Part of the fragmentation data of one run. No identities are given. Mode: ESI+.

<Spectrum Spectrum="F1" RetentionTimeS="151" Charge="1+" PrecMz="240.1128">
<mz>223.0866 240.1148 212.1180 181.0762 195.0920 70.0654 185.1612 218.9093 128.9795 114.0769 87.0303 63.9033</mz>
<rel_int>100.0 65.6 20.3 19.5 16.9 12.7 6.7 6.5 6.3 5.8 5.3 4.9</rel_int>
</Spectrum>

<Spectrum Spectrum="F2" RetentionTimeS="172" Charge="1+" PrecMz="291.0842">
<mz>291.0847 143.1089 64.0537</mz>
<rel_int>100.0 6.1 6.1</rel_int>
</Spectrum>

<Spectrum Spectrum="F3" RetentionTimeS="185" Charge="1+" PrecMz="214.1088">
<mz>214.1071 199.0831 176.9376 86.0962 84.9595 87.0992</mz>
<rel_int>100.0 7.3 4.9 4.7 4.1 2.9</rel_int>
</Spectrum>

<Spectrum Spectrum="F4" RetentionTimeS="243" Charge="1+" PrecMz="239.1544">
<mz>239.1542 179.1061 221.1178 182.0834 221.1713 181.1042 179.0926 197.1333 59.9970</mz>
<rel_int>100.0 34.6 8.2 6.7 6.0 5.9 5.5 5.3 5.2</rel_int>
</Spectrum>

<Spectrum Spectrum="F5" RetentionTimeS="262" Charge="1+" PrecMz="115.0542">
<mz>115.0542 72.9374 73.9380 55.9349 90.9476 91.9482 71.0293 74.9378 70.0653 92.9479 80.0344 108.9585</mz>
<rel_int>100.0 23.8 21.4 19.5 16.4 14.4 13.1 9.7 9.5 4.7 4.6 4.2</rel_int>
</Spectrum>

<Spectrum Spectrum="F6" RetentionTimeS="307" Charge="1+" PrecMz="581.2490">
<mz>155.0104 98.9841 211.0369 234.9764 291.0030 229.0462 433.0319 379.0182 278.9297 86.9768 63.9746 135.0062 71.8820 69.0701</mz>
<rel_int>100.0 45.1 39.9 19.3 17.5 12.9 6.9 6.0 5.7 5.3 5.2 5.1 4.7 4.7</rel_int>
</Spectrum>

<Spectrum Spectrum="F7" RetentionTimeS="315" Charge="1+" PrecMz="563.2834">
<mz>563.2845 301.1073 251.1365 376.2219 350.2052 307.1418 144.0804 353.1488 329.1017 429.5018 390.3588 254.2739 164.8262 152.9498 493.3408 264.2450</mz>
<rel_int>100.0 17.0 12.6 9.2 6.8 5.9 5.0 4.7 4.5 4.1 4.0 3.7 3.7 3.6 3.6 3.4</rel_int>
</Spectrum>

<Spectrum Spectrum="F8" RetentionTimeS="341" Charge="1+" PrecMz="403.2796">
<mz>145.0608 403.2849 106.0498 385.2698 170.9729 298.2375 252.2324 367.2589 163.0716 270.2433 69.0701 60.0448 152.9629 109.1015 115.0865 57.0703 183.8678 121.1012 116.0339 81.0699 70.0658 83.0856 67.0554</mz>
<rel_int>100.0 59.4 42.0 37.7 27.0 27.0 18.8 16.8 14.7 14.4 14.1 13.8 10.8 10.2 9.2 8.6 7.6 7.3 7.3 7.0 6.8 6.7 5.5</rel_int>
</Spectrum>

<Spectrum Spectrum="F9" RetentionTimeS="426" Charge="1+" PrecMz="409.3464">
<mz>409.3511 69.0703 95.0855 121.1009 109.1014 107.0856 81.0701 83.0857 177.1642 133.1013 145.1012 119.0855 161.1323 147.1167 201.1638 123.1165 159.1174 131.0856 105.0698 203.1792 149.1328 189.1633 135.1167 381.3168 175.1479 93.0699 173.1325 157.1012</mz>
<rel_int>100.0 80.4 60.6 43.8 40.0 37.6 36.4 35.7 35.6 34.6 29.7 29.5 27.8 27.7 26.7 25.7 25.0 24.4 23.8 23.6 23.0 22.3 22.0 21.9 21.2 20.7 19.5 19.3</rel_int>
</Spectrum>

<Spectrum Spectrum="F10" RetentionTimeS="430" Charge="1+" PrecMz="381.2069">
<mz>381.2069 95.0856 109.1014 81.0700 69.0702 71.0859 149.1328 57.0703 199.1478 131.0854 173.1324 121.0651 145.1011 189.1644 379.3150 159.1171 161.1322 107.0858 240.1956 204.8318 135.1161 58.0740</mz>
<rel_int>100.0 18.2 11.8 11.7 10.6 10.3 9.9 9.7 8.8 8.2 8.2 8.1 8.0 8.0 8.0 7.7 7.7 7.6 7.5 6.6 6.5 6.1</rel_int>
</Spectrum>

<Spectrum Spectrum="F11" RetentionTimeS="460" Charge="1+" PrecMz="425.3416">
<mz>425.3457 301.2531 69.0702 95.0856 109.1011 149.0961 407.3321 112.9998 81.0700 119.0856 97.1012 83.0855 121.1010 107.0855 145.1008 123.1165 161.0959 133.1009 159.1165 57.0703 149.1324 189.1277 55.0547 93.0697 135.1166 147.1167 75.0443 187.1114</mz>
<rel_int>100.0 58.6 58.3 57.4 56.1 53.4 51.2 49.1 45.7 43.8 40.6 40.3 35.8 35.6 32.8 31.5 30.9 30.5 27.1 25.7 25.1 25.1 22.7 21.5 19.8 19.8 19.3 17.4</rel_int>
</Spectrum>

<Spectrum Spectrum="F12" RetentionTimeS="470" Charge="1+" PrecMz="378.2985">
<mz>378.2937 69.0702 315.1607 332.2915 360.2895 109.1009 81.0701 333.1703 295.1345 86.0966 57.0704 291.1336 97.1006 307.7964 68.0908</mz>
<rel_int>100.0 22.7 17.8 14.6 10.1 9.4 9.0 8.3 8.1 7.8 7.7 7.0 6.8 6.6 5.7</rel_int>
</Spectrum>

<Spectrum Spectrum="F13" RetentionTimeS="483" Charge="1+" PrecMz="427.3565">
<mz>427.3626 69.0702 109.1013 95.0858 149.0961 81.0700 121.1011 83.0856 111.0804 135.1167 93.0698 107.0856 409.3522 119.0856 123.1168 147.1168 149.1328 215.1426 165.0912 145.1010 97.1013 133.1012 161.0964 173.1327 121.0649 161.1327 175.1483 159.1172</mz>
<rel_int>100.0 68.1 55.2 55.1 51.4 44.5 39.5 38.9 35.9 35.9 34.4 34.1 32.6 26.9 26.9 26.6 25.9 25.8 24.5 24.4 24.0 23.9 23.0 21.9 20.4 19.5 19.4 18.3</rel_int>
</Spectrum>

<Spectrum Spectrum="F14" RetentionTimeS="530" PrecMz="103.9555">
<mz>62.9295 58.0656 60.0813 103.9556</mz>
<rel_int>100.0 21.5 3.3 2.4</rel_int>
</Spectrum>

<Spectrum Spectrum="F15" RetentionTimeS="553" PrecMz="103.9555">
<mz>62.9294 58.0656 60.0813</mz>
<rel_int>100.0 20.6 2.4</rel_int>
</Spectrum>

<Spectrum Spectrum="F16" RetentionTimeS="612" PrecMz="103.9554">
<mz>62.9295 91.8699 60.0813 82.9028</mz>
<rel_int>100.0 7.8 6.2 4.9</rel_int>
</Spectrum>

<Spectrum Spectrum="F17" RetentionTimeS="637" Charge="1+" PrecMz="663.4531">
<mz>495.2656 439.2031 383.1404 551.3281 327.0780 57.0704 607.3909 147.1166 251.0464 496.2679 663.4510</mz>
<rel_int>100.0 65.9 42.1 41.4 30.3 28.1 18.0 3.8 2.5 2.4 2.0</rel_int>
</Spectrum>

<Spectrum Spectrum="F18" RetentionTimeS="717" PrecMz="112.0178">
<mz>89.0019 98.0072 70.9421 88.9524 88.0043 106.9629 97.0095 71.9405</mz>
<rel_int>100.0 51.1 49.1 26.8 11.2 6.9 5.4 4.8</rel_int>
</Spectrum>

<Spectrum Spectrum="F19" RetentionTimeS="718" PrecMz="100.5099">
<mz>59.9307 57.9352 89.0019 72.9374 75.9455 98.0072 58.9431 93.9559 90.9477 59.0608 98.9613</mz>
<rel_int>100.0 31.0 26.2 15.6 15.6 12.4 11.8 10.6 8.4 5.5 2.7</rel_int>
</Spectrum>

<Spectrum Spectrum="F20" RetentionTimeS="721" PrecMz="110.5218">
<mz>87.0040 77.9988 88.0041 72.9373 90.9476 97.0094 96.0092 108.9582</mz>
<rel_int>100.0 17.2 15.0 8.4 6.4 5.4 5.0 2.3</rel_int>
</Spectrum>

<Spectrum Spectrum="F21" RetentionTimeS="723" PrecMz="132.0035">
<mz>122.0192 72.9374 113.9637 90.9032 99.0032 90.9477 62.9295 121.9661 88.0043 97.0086 108.9583 89.0020 98.0072 73.0286 108.9138 115.9641 103.9556 104.0085 80.9927 126.9244 100.0243 132.0029 117.9599</mz>
<rel_int>100.0 84.7 53.4 51.7 51.5 49.0 45.4 40.3 26.0 18.5 12.6 10.6 6.1 5.7 5.7 5.1 4.5 3.7 3.4 3.0 2.4 2.4 2.2</rel_int>
</Spectrum>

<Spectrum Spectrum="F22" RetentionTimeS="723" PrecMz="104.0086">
<mz>97.0076 62.9295 78.9972 99.0032 60.9869 58.0656</mz>
<rel_int>100.0 32.6 16.5 6.1 5.2 4.7</rel_int>
</Spectrum>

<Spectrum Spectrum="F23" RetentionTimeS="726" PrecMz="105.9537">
<mz>64.9276 97.0076 78.9971 99.0032 60.9869</mz>
<rel_int>100.0 91.1 13.5 10.0 7.2</rel_int>
</Spectrum>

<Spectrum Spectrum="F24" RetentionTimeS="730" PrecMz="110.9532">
<mz>88.0042 97.0095 87.0041 69.9337 70.9420 51.9405 67.9352 88.9524 77.9989 96.0092 69.9432 72.9374 106.0147 90.9476 68.9353 99.0132 105.9550 106.0043 55.0547 106.9628</mz>
<rel_int>100.0 65.3 56.8 28.3 19.0 12.4 11.4 8.7 5.6 5.3 5.2 4.1 4.1 3.7 3.5 3.2 2.7 2.3 2.1 2.0</rel_int>
</Spectrum>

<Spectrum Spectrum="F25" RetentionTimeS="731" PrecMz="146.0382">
<mz>122.0192 123.0228 123.9643 124.0149 121.9661 118.9671 122.9701 97.0076 55.9351 90.9481 64.9277 62.9296 118.0656 119.9753 74.0494 78.9974 105.9539 141.0253 72.9379 116.9515 103.9558 54.0130</mz>
<rel_int>100.0 70.1 57.1 39.2 25.5 23.4 20.6 18.8 10.8 10.5 9.6 7.7 6.8 4.8 4.0 3.9 3.8 3.6 3.5 3.4 3.4 2.9</rel_int>
</Spectrum>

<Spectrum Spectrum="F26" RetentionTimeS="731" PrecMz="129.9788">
<mz>87.0041 97.0076 113.9637 96.0092 88.9524 77.9990 120.0237 111.9682 70.9421 125.9609 78.9973 86.0065 107.9504 129.9788 71.9295 89.9399 106.9631</mz>
<rel_int>100.0 32.8 29.4 12.5 10.9 10.5 8.2 7.1 6.6 6.1 3.8 3.5 3.3 3.3 3.2 2.9 2.8</rel_int>
</Spectrum>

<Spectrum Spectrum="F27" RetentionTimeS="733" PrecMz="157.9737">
<mz>125.0024 106.9919 97.0076 78.9973 129.9791</mz>
<rel_int>100.0 40.6 39.1 7.8 2.3</rel_int>
</Spectrum>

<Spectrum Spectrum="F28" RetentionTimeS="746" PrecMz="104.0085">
<mz>97.0076 58.0656 78.9972 99.0032 62.9294 60.9869</mz>
<rel_int>100.0 19.5 15.2 6.8 6.4 4.8</rel_int>
</Spectrum>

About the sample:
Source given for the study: environmental samples
Instrument: Q Exactive
Preparation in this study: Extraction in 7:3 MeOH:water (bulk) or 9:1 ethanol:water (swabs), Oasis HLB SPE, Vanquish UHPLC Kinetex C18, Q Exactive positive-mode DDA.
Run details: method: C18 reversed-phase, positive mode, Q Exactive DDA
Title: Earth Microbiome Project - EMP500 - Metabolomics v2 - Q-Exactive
